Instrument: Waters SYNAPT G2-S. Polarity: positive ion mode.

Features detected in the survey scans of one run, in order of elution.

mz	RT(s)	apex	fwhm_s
845.402	821	3.4e3	51
832.599	821	3.3e3	42
767.131	826	7.0e3	35
801.951	826	6.6e3	21
843.901	826	6.4e3	47
802.952	826	5.8e3	51
792.405	826	5.6e3	77
847.801	826	5.2e3	59
803.190	826	5.0e3	47
843.204	826	4.9e3	42
843.751	826	4.9e3	30
807.441	826	4.6e3	26
798.380	826	4.2e3	38
843.467	826	4.2e3	51
847.044	826	4.2e3	33
849.007	826	3.9e3	26
805.054	826	3.7e3	51
849.256	826	3.4e3	26
799.812	830	7.4e3	33
841.309	830	7.4e3	38
766.756	830	7.1e3	35
765.002	830	7.0e3	30
801.434	830	6.9e3	30
847.703	830	6.6e3	30
756.000	830	6.5e3	16
791.904	830	6.3e3	38
786.192	830	6.3e3	21
842.251	830	6.2e3	51
805.997	830	6.1e3	30
802.431	830	6.0e3	26
803.628	830	5.5e3	35
840.151	830	5.2e3	33
679.207	830	5.1e3	35
679.063	830	4.9e3	25
764.184	830	4.8e3	35
842.644	830	4.8e3	47
803.945	830	4.7e3	43
839.949	830	4.6e3	64
678.920	830	4.4e3	17
843.503	830	4.4e3	33
785.387	830	4.2e3	38
797.375	830	3.8e3	47
845.298	830	3.3e3	26
807.048	830	3.2e3	30
765.134	833	7.4e3	56
765.042	833	7.4e3	30
839.801	833	7.1e3	26
764.908	833	7.1e3	38
839.759	833	6.1e3	17
730.394	833	5.8e3	38
841.694	833	5.7e3	72
810.635	833	4.7e3	25
839.903	833	3.9e3	26
770.470	838	7.0e3	42
809.147	838	6.4e3	52
809.096	838	6.0e3	43
792.234	838	5.5e3	26
770.510	838	5.5e3	51
810.693	838	5.3e3	38
810.050	847	4.2e3	72
840.048	847	3.9e3	55
845.936	851	4.0e3	30
839.566	856	5.5e3	35
814.676	856	5.2e3	38
763.376	856	5.1e3	35
836.246	856	4.2e3	33
839.671	856	3.8e3	42
835.038	856	3.2e3	63
811.157	856	2.7e3	25
839.548	859	6.5e3	42
814.271	859	4.8e3	51
822.389	859	4.3e3	21
846.144	859	3.5e3	26
661.199	863	7.1e3	16
660.482	863	6.5e3	16
846.159	863	5.6e3	56
809.986	863	5.3e3	21
833.229	863	4.6e3	30
799.516	863	4.0e3	47
821.196	863	3.6e3	38
835.154	863	3.6e3	51
841.838	863	3.3e3	51
814.864	863	3.1e3	33
764.821	863	2.6e3	26
822.311	868	3.7e3	26
812.933	868	3.2e3	38
842.112	868	3.0e3	35
819.551	868	2.5e3	35
822.431	872	7.2e3	17
820.305	872	6.2e3	17
822.683	872	5.8e3	56
825.433	872	4.3e3	26
763.187	872	4.2e3	30
803.805	872	4.0e3	43
841.432	872	3.1e3	51
844.452	872	2.7e3	26
763.504	877	4.3e3	56
841.653	877	3.8e3	35
821.865	877	3.5e3	33
846.951	877	3.1e3	43
615.346	880	6.8e3	38
827.417	880	4.7e3	47
651.113	880	4.2e3	42
832.409	880	4.2e3	42
842.141	880	3.4e3	37
769.328	880	3.4e3	38
764.372	880	3.0e3	38
769.520	880	2.7e3	51
842.757	880	2.6e3	22
843.955	885	4.0e3	30
769.231	885	3.8e3	68
821.235	885	3.5e3	30
836.418	885	3.1e3	30
828.779	889	7.5e3	38
291.154	889	7.4e3	21
816.424	889	5.5e3	54
764.650	889	5.1e3	26
764.806	889	5.0e3	35
813.782	889	5.0e3	25
819.146	889	4.8e3	16
817.684	889	4.6e3	21
827.245	889	4.2e3	21
846.053	889	3.9e3	42
769.155	889	3.1e3	33
815.804	889	3.1e3	42
769.418	889	3.0e3	63
810.364	889	2.6e3	35
816.413	893	6.3e3	25
749.713	893	6.3e3	38
816.044	893	6.2e3	25
764.950	893	5.9e3	26
701.666	893	5.8e3	21
814.591	893	5.7e3	33
689.349	893	5.7e3	16
830.782	893	5.6e3	30
760.132	893	5.3e3	16
748.379	893	5.2e3	21
817.590	893	5.1e3	17
746.049	893	4.8e3	16
845.964	893	4.7e3	42
748.214	893	4.7e3	21
749.961	893	4.4e3	25
830.958	893	4.4e3	35
828.596	893	4.2e3	35
769.239	893	3.5e3	54
817.395	893	3.1e3	64
843.849	893	2.9e3	25
816.322	898	4.6e3	21
761.563	898	3.6e3	26
818.146	898	2.9e3	42
816.222	898	2.9e3	33
814.495	901	5.8e3	35
360.184	901	5.6e3	34
508.757	906	5.3e3	30
829.431	906	5.3e3	17
347.120	910	6.1e3	37
317.217	910	5.5e3	25
709.934	910	4.8e3	16
116.071	915	7.2e3	45
158.129	915	6.4e3	42
827.915	915	5.5e3	21
710.214	915	5.2e3	16
709.782	915	5.0e3	16
828.082	915	4.9e3	16
162.113	915	3.0e3	87
738.419	915	2.9e3	26
412.246	915	2.5e3	25
193.131	919	2.6e3	34
451.737	919	2.3e3	24
648.269	919	2.0e3	21
476.275	919	1.9e3	21
385.724	919	1.7e3	21
115.087	919	1.3e3	21
442.753	922	1.6e3	20
308.217	922	1.5e3	21
511.299	922	9.4e2	20
616.174	922	7.8e2	46
346.310	927	1.3e3	32
447.134	927	1.3e3	20
187.107	927	1.3e3	25
815.621	927	1.1e3	17
224.128	927	7.0e2	480
649.181	927	6.5e2	17
118.087	931	6.3e3	29
228.170	931	3.3e3	29
268.163	931	2.7e3	29
229.154	931	2.0e3	29
761.594	931	1.6e3	41
117.103	931	1.5e3	25
169.097	931	1.2e3	25
368.424	931	1.0e3	74
309.216	931	9.3e2	58
487.505	931	7.5e2	46
445.262	931	6.5e2	69
194.886	931	5.0e2	46
801.627	935	3.6e3	29
209.165	935	1.4e3	42
761.610	935	1.3e3	37
225.062	935	1.1e3	41
615.155	935	8.4e2	32
